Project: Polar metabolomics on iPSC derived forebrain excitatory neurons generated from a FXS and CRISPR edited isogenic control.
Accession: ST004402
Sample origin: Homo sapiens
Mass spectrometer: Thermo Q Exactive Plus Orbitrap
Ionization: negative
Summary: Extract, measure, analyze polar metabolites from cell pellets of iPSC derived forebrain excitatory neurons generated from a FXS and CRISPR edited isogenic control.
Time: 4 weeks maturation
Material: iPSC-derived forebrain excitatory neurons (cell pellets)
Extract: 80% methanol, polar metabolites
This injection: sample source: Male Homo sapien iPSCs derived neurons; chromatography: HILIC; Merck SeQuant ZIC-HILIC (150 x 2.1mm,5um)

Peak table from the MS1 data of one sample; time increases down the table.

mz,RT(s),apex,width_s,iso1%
109.051,25,4.4e4,9,-
106.048,27,8.6e4,17,-
208.062,27,7.6e4,16,-
198.041,27,6.0e4,7,-
147.075,27,5.3e4,16,-
204.052,27,4.9e4,6,-
167.045,27,4.2e4,6,-
203.068,27,3.8e4,6,-
133.991,27,3.6e4,6,-
163.069,28,5.1e4,25,-
188.046,28,4.5e4,9,-
173.065,28,4.4e4,16,-
147.038,28,3.3e4,6,-
121.028,30,1.9e5,9,-
136.998,30,4.7e4,28,-
178.025,30,3.6e4,6,-
151.014,31,3.8e4,12,-
157.086,31,3.8e4,6,-
95.979,33,5.0e4,28,-
134.894,34,7.3e4,41,-
174.086,34,5.9e4,15,-
175.098,34,4.7e4,10,-
106.035,34,4.4e4,7,-
204.052,34,3.6e4,6,-
178.054,34,3.4e4,10,-
106.036,36,9.9e4,12,-
106.043,36,8.7e4,6,-
103.029,36,7.1e4,6,-
148.014,36,5.0e4,7,-
191.118,36,4.9e4,7,-
178.081,36,4.9e4,9,-
168.077,36,4.1e4,9,-
166.017,37,6.7e4,44,-
92.974,37,3.5e4,7,-
121.028,39,2.1e5,9,-
101.023,39,5.4e4,39,-
115.039,40,5.6e4,95,-
71.012,40,4.3e4,9,-
185.154,40,4.3e4,7,-
122.966,41,6.4e4,41,-
139.006,41,5.8e4,15,-
85.998,43,3.7e4,9,-
195.067,44,7.8e4,6,-
123.038,44,6.9e4,13,-
145.059,44,6.7e4,35,-
192.041,44,6.2e4,15,-
194.056,44,6.0e4,6,-
190.081,44,5.9e4,39,-
85.039,44,5.7e4,47,-
208.062,44,5.0e4,9,-
85.003,44,4.9e4,6,-
198.041,44,4.1e4,6,-
145.015,44,3.9e4,10,-
165.030,44,3.5e4,9,-
154.025,44,3.5e4,6,-
106.036,46,1.1e5,6,-
106.048,46,8.2e4,25,-
165.018,46,5.7e4,33,-
179.093,46,5.4e4,13,-
134.059,46,5.2e4,9,-
107.031,46,5.1e4,7,-
153.066,46,5.0e4,17,-
160.087,46,4.9e4,12,-
186.067,46,4.8e4,15,-
174.086,46,4.7e4,13,-
127.014,46,4.6e4,22,-
109.051,46,4.5e4,10,-
112.003,46,4.4e4,9,-
229.120,46,3.3e4,4,-
93.027,47,7.1e4,19,-
93.019,47,6.2e4,17,-
173.065,47,5.3e4,12,-
120.043,47,5.2e4,9,-
209.067,47,3.7e4,10,-
260.079,47,3.5e4,4,-
136.039,47,3.4e4,6,-
160.014,49,3.7e4,9,-
103.998,49,3.4e4,7,-
92.974,52,3.8e4,6,-
121.029,53,2.0e5,17,-
80.010,53,4.2e4,7,-
112.998,53,4.0e4,10,-
125.054,55,4.7e4,15,-
163.050,55,4.2e4,9,-
71.012,55,3.9e4,7,-
143.070,55,3.6e4,7,-
204.052,55,3.5e4,9,-
121.003,56,7.3e4,70,-
186.041,56,7.1e4,70,-
83.032,56,6.6e4,17,-
85.003,56,5.2e4,10,-
127.014,56,5.1e4,42,-
99.055,56,4.8e4,29,-
96.019,56,4.2e4,6,-
106.075,56,3.7e4,16,-
152.082,57,7.1e4,79,-
190.081,57,6.9e4,48,-
96.044,57,6.8e4,68,-
109.051,57,5.9e4,12,-
217.109,57,5.6e4,10,-
